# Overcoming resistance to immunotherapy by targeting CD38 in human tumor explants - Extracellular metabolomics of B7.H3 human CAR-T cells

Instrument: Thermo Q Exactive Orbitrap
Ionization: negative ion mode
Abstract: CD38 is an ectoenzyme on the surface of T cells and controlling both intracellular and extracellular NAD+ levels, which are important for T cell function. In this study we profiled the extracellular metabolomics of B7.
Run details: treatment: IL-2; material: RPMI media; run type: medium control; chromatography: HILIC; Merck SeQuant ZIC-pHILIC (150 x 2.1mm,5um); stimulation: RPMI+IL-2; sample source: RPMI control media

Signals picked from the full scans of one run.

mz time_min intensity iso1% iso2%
283.163 5.61 1.2e6 15 -
224.092 5.61 9.6e5 - -
304.052 5.61 6.8e5 - -
242.139 5.61 6.8e5 - -
276.043 5.61 2.8e5 - -
238.108 5.61 2.1e5 - -
310.096 5.63 6.2e5 - -
129.019 5.64 8.9e5 - -
91.022 5.64 5.8e5 - -
127.004 5.64 2.8e5 - -
281.150 5.64 2.3e5 - -
256.046 5.68 2.0e5 - -
201.057 5.70 1.3e6 10 -
100.985 5.72 1.1e6 - -
107.036 5.72 7.3e5 - -
132.056 5.72 5.4e5 - -
333.091 5.72 5.1e5 24 -
131.036 5.72 3.6e5 - -
187.032 5.72 3.5e5 - -
148.051 5.72 3.4e5 - -
200.061 5.72 3.2e5 - -
121.052 5.72 3.2e5 - -
145.052 5.72 2.4e5 - -
171.067 5.72 2.4e5 - -
175.062 5.72 2.3e5 - -
189.078 5.72 2.1e5 - -
159.067 5.72 2.0e5 - -
192.066 5.72 2.0e5 - -
174.077 5.74 2.3e5 - -
162.960 5.76 2.4e5 - -
89.033 5.78 2.3e5 - -
187.033 5.80 3.8e5 - -
187.048 5.82 1.0e6 - -
298.913 5.82 2.3e5 - -
261.078 5.86 3.5e5 - -
116.959 5.86 2.4e5 - -
163.061 5.86 2.0e5 - -
89.015 5.86 1.9e5 - -
233.083 5.88 2.4e5 - -
336.898 5.89 3.1e5 - -
187.050 5.89 2.8e5 - -
172.958 5.91 1.6e6 - -
240.028 5.91 4.3e5 - -
160.061 5.91 4.3e5 - -
130.098 5.91 3.7e5 - -
307.056 5.91 3.4e5 - -
89.047 5.91 2.9e5 - -
276.931 5.91 2.2e5 - -
129.092 5.91 1.9e5 - -
132.094 5.93 7.6e5 - -
366.963 5.93 5.5e5 - -
130.095 5.93 5.3e5 - -
89.028 5.93 4.3e5 - -
409.025 5.93 2.8e5 - -
242.024 5.93 2.4e5 - -
142.087 5.93 2.3e5 - -
130.104 5.95 5.8e5 - -
287.989 5.95 5.5e5 - -
403.068 5.95 4.6e5 - -
351.019 5.95 2.4e5 - -
288.985 5.97 1.9e6 - -
198.040 5.97 7.0e5 - -
130.069 5.97 5.6e5 - -
256.028 5.97 4.9e5 - -
271.974 5.97 4.8e5 - -
219.077 5.97 4.6e5 - -
171.030 5.97 3.0e5 - -
352.088 5.97 2.2e5 - -
422.953 5.97 2.0e5 - -
130.083 5.99 2.2e6 - -
194.905 5.99 9.5e5 - -
130.127 5.99 8.9e5 - -
91.028 5.99 7.9e5 - -
71.014 5.99 7.4e5 - -
130.071 5.99 5.3e5 - -
130.102 5.99 4.3e5 - -
123.902 5.99 4.0e5 - -
192.001 5.99 3.6e5 - -
170.997 5.99 3.5e5 - -
372.970 5.99 3.1e5 - -
176.092 5.99 3.0e5 - -
365.967 5.99 2.3e5 - -
266.998 5.99 2.3e5 - -
172.025 5.99 2.1e5 - -
199.072 5.99 2.1e5 - -
145.014 6.01 2.1e6 - -
116.071 6.01 1.6e6 9 -
131.084 6.01 1.3e6 10 -
344.975 6.01 7.0e5 - -
275.040 6.01 6.6e5 - -
229.082 6.01 5.6e5 - -
269.050 6.01 4.7e5 - -
237.004 6.01 4.1e5 - -
347.027 6.01 3.8e5 - -
267.073 6.01 3.7e5 - -
294.993 6.01 3.5e5 - -
268.053 6.01 2.1e5 - -
343.979 6.01 1.9e5 - -
130.094 6.03 1.3e6 - -
187.047 6.03 1.1e6 - -
131.093 6.03 8.4e5 - -
178.072 6.03 7.6e5 - -
130.127 6.03 7.4e5 - -
244.063 6.03 6.2e5 - -
261.061 6.03 5.9e5 - -
154.051 6.03 3.4e5 - -
367.068 6.03 2.7e5 - -
215.067 6.03 2.2e5 - -
327.100 6.03 1.9e5 - -
130.046 6.05 5.7e5 - -
130.096 6.05 3.8e5 - -
240.051 6.05 3.2e5 - -
141.019 6.05 2.9e5 - -
255.014 6.05 2.3e5 - -
201.040 6.07 4.6e5 - -
218.066 6.07 2.6e5 - -
289.985 6.07 2.4e5 - -
269.978 6.09 1.0e6 - -
262.097 6.09 8.8e5 - -
348.952 6.09 7.6e5 - -
130.048 6.09 6.0e5 - -
161.009 6.09 3.9e5 - -
159.030 6.09 2.5e5 - -
199.153 6.09 2.0e5 - -
220.064 6.09 2.0e5 - -
87.009 6.10 5.6e5 - -
128.072 6.10 4.8e5 - -
272.972 6.10 3.6e5 - -
156.103 6.10 3.4e5 - -
320.161 6.10 2.6e5 - -
195.905 6.10 2.5e5 - -
272.882 6.10 2.3e5 - -
103.040 6.12 5.2e5 - -
226.996 6.12 3.8e5 - -
322.008 6.12 2.7e5 - -
169.014 6.12 2.2e5 - -
187.048 6.16 1.6e6 - -
245.047 6.16 7.7e5 - -
109.040 6.16 6.2e5 - -
107.036 6.16 5.6e5 - -
192.048 6.16 5.5e5 - -
243.031 6.16 3.9e5 - -
122.036 6.16 3.6e5 - -
136.051 6.16 3.2e5 - -
133.031 6.16 2.7e5 - -
134.036 6.16 2.6e5 - -
187.032 6.18 8.2e5 - -
275.057 6.18 7.7e5 - -
128.027 6.18 2.6e5 - -
142.998 6.20 1.4e6 - -
128.030 6.20 6.9e5 - -
274.061 6.20 2.0e5 - -
277.056 6.22 2.4e5 - -
155.001 6.24 1.1e6 - -
306.082 6.24 3.9e5 - -
211.008 6.24 3.6e5 - -
203.092 6.24 2.4e5 - -
376.089 6.24 2.0e5 - -
225.064 6.26 1.3e6 14 -
354.107 6.26 1.3e6 - -
302.000 6.26 1.0e6 - -
187.033 6.26 9.1e5 - -
114.024 6.26 5.6e5 - -
429.154 6.26 4.6e5 27 -
337.041 6.26 4.5e5 - -
177.040 6.26 3.8e5 - -
301.020 6.26 3.3e5 - -
313.023 6.26 3.1e5 - -
307.066 6.26 3.1e5 - -
188.036 6.26 3.0e5 - -
377.047 6.26 2.6e5 - -
374.115 6.26 2.5e5 - -
186.036 6.26 2.2e5 - -
190.035 6.26 2.1e5 - -
186.975 6.26 2.0e5 - -
116.050 6.28 9.9e5 10 -
128.030 6.28 8.5e5 - -
130.083 6.28 4.6e5 - -
233.030 6.28 2.9e5 - -
406.099 6.28 2.6e5 - -
89.034 6.28 1.9e5 - -
142.998 6.30 2.2e6 6 -
191.019 6.30 6.5e5 - -
142.066 6.30 3.6e5 - -
188.049 6.30 3.4e5 - -
163.024 6.30 3.3e5 - -
505.131 6.30 2.3e5 - -
204.079 6.30 2.3e5 - -
186.053 6.30 2.0e5 - -
115.020 6.32 2.3e6 - -
302.051 6.32 2.1e6 - -
192.998 6.32 1.2e6 - -
128.039 6.32 9.8e5 - -
89.021 6.32 8.9e5 - -
246.066 6.32 6.7e5 - -
322.040 6.32 5.1e5 - -
128.041 6.32 4.7e5 - -
187.053 6.32 4.1e5 - -
99.008 6.32 3.7e5 - -
285.085 6.32 3.3e5 - -
355.110 6.32 2.4e5 - -
327.996 6.32 2.3e5 - -
187.109 6.32 2.2e5 - -
385.025 6.32 2.2e5 - -
273.061 6.32 2.0e5 - -
187.025 6.32 1.9e5 - -
100.040 6.33 3.7e5 - -
359.078 6.33 3.7e5 - -
319.077 6.33 3.5e5 - -
299.068 6.35 6.1e5 - -
127.997 6.35 2.8e5 - -
375.074 6.35 1.9e5 - -
221.012 6.37 1.5e6 - -
289.037 6.37 1.1e6 - -
89.027 6.37 8.6e5 - -
261.042 6.37 5.0e5 - -
107.036 6.37 4.9e5 - -
288.040 6.37 3.2e5 - -
132.056 6.37 2.9e5 - -
131.036 6.37 2.5e5 - -
148.051 6.37 2.4e5 - -
257.077 6.39 5.5e5 - -
303.054 6.39 3.2e5 - -
128.052 6.39 2.1e5 - -
128.030 6.41 1.0e6 - -
323.041 6.43 4.2e5 - -
128.073 6.43 3.1e5 - -
130.042 6.43 2.0e5 - -
153.054 6.43 1.9e5 - -
155.001 6.45 1.3e6 - -
225.024 6.45 1.2e6 - -
89.027 6.45 8.8e5 - -
122.024 6.45 2.7e5 - -
349.125 6.45 2.5e5 - -
129.032 6.47 6.3e5 - -
224.028 6.47 2.6e5 - -
181.071 6.49 1.9e6 9 -
430.084 6.49 3.2e5 - -
190.009 6.49 3.0e5 - -
127.996 6.49 2.9e5 - -
303.001 6.49 2.9e5 - -
293.068 6.49 2.3e5 - -
121.050 6.51 2.0e6 5 -
251.094 6.51 3.1e5 - -
301.041 6.51 3.0e5 - -
89.028 6.51 2.5e5 - -
207.013 6.51 2.5e5 - -
254.015 6.53 1.3e6 - -
245.047 6.53 3.4e5 - -
242.078 6.55 2.3e6 10 -
307.112 6.55 5.6e5 - -
147.047 6.55 4.2e5 - -
376.049 6.55 2.0e5 - -
283.068 6.57 2.8e5 - -
232.020 6.60 3.0e5 24 -
202.119 6.64 3.5e5 - -
111.008 6.66 1.5e6 - -
236.004 6.70 2.3e5 - -
131.090 6.72 1.3e6 4 -
270.101 6.74 4.2e5 - -
111.008 6.76 1.6e6 - -
153.030 6.78 2.5e5 - -
306.057 6.82 2.9e5 - -
234.994 6.82 2.4e5 - -
129.019 6.86 1.1e6 - -
146.082 6.90 6.5e5 - -
357.937 6.90 3.2e5 26 -
209.949 6.93 8.8e5 15 14
339.927 6.93 4.0e5 - -
243.899 6.93 3.6e5 - -
240.902 6.93 2.9e5 - -
231.943 6.93 2.1e5 - -
275.995 6.93 1.9e5 22 20
116.071 6.97 1.7e6 - -
102.056 6.97 2.6e5 - -
382.968 6.99 2.3e5 - -
201.025 7.01 8.7e5 11 14
141.017 7.01 8.6e5 - -
131.090 7.01 7.7e5 - -
99.006 7.01 4.5e5 - -
297.990 7.01 3.9e5 - -
155.001 7.03 1.2e6 - -
449.014 7.03 3.0e5 - -
341.120 7.03 2.8e5 - -
228.986 7.03 2.7e5 - -
364.037 7.05 9.9e5 - -
515.061 7.05 4.3e5 - -
430.084 7.07 2.2e6 14 -
320.062 7.07 1.7e6 - -
142.998 7.07 1.1e6 - -
188.092 7.07 1.1e6 - -
302.051 7.07 1.0e6 - -
581.108 7.07 6.4e5 - -
173.000 7.07 5.4e5 - -
283.085 7.07 4.1e5 - -
365.135 7.07 3.0e5 - -
429.148 7.07 2.8e5 - -
227.960 7.09 2.1e6 - -
295.033 7.09 1.5e6 - -
196.061 7.09 1.1e6 - -
210.038 7.09 1.0e6 - -
408.089 7.09 9.7e5 - -
163.024 7.09 9.3e5 - -
317.044 7.09 7.9e5 - -
230.103 7.09 5.8e5 - -
302.000 7.09 5.2e5 - -
327.996 7.09 4.2e5 - -
110.024 7.09 2.8e5 - -
439.089 7.11 2.1e6 17 -
291.035 7.11 1.9e6 - -
144.030 7.11 1.6e6 - -
146.045 7.11 1.5e6 - -
324.033 7.11 1.5e6 - -
246.061 7.11 1.2e6 - -
226.083 7.11 1.1e6 - -
131.010 7.11 9.6e5 - -
126.019 7.11 8.6e5 - -
468.103 7.11 8.1e5 - -
73.029 7.11 7.0e5 - -
362.018 7.11 6.4e5 - -
438.093 7.11 6.2e5 - -
163.061 7.11 6.1e5 - -
317.068 7.11 6.0e5 - -
251.003 7.11 5.9e5 - -
307.066 7.11 5.8e5 - -
275.057 7.11 5.5e5 - -
407.063 7.11 5.1e5 - -
361.059 7.11 5.1e5 - -
177.040 7.11 4.7e5 - -
248.077 7.11 4.2e5 - -
273.061 7.11 4.2e5 - -
221.066 7.11 4.0e5 - -
223.008 7.11 3.9e5 - -
342.043 7.11 3.8e5 - -
244.045 7.11 3.6e5 - -
339.123 7.11 3.3e5 - -
82.030 7.11 3.3e5 - -
91.740 7.11 3.0e5 - -
365.036 7.13 2.1e6 - -
201.040 7.13 1.9e6 - -
176.002 7.13 1.7e6 - -
259.129 7.13 1.4e6 - -
335.062 7.13 1.2e6 - -
83.014 7.13 1.0e6 - -
193.035 7.13 9.6e5 - -
149.045 7.13 9.5e5 - -
319.047 7.13 8.5e5 - -
369.007 7.13 8.4e5 - -
329.051 7.13 7.9e5 - -
191.030 7.13 7.9e5 - -
363.056 7.13 7.6e5 - -
292.082 7.13 7.0e5 - -
331.067 7.13 6.9e5 - -
156.030 7.13 5.9e5 - -
293.051 7.13 5.5e5 - -
169.014 7.13 5.5e5 - -
203.019 7.13 5.2e5 - -
214.035 7.13 4.9e5 - -
377.072 7.13 4.9e5 - -
293.114 7.13 4.8e5 - -
114.019 7.13 4.7e5 - -
303.053 7.13 4.4e5 - -
186.017 7.13 4.3e5 - -
345.063 7.13 4.2e5 - -
243.050 7.13 4.1e5 - -
349.058 7.13 3.9e5 - -
207.051 7.13 3.3e5 - -
321.064 7.13 2.6e5 - -
210.026 7.13 2.2e5 - -
168.077 7.15 1.5e6 - -
139.998 7.15 1.3e6 - -
274.056 7.15 8.8e5 - -
116.066 7.15 6.4e5 - -
228.087 7.15 5.5e5 - -
285.025 7.15 5.1e5 - -
211.024 7.15 4.0e5 - -
270.101 7.15 3.7e5 - -
198.040 7.15 3.5e5 - -
333.046 7.15 3.2e5 - -
212.017 7.15 2.9e5 - -
351.104 7.15 2.7e5 - -
283.068 7.15 2.7e5 - -
383.046 7.17 1.1e6 - -
257.986 7.17 1.1e6 - -
317.018 7.17 7.2e5 - -
165.991 7.17 7.2e5 - -
203.037 7.17 6.7e5 - -
172.025 7.17 6.4e5 - -
128.076 7.17 5.2e5 - -
140.986 7.17 4.6e5 - -
232.054 7.17 2.3e5 - -
199.024 7.18 2.0e6 9 -
180.033 7.18 1.4e6 - -
171.041 7.18 2.8e5 - -
101.061 7.18 2.4e5 - -
232.020 7.18 2.4e5 - -
146.966 7.20 1.4e6 - -
117.068 7.20 7.1e5 - -
158.014 7.20 6.9e5 - -
359.062 7.20 5.2e5 - -
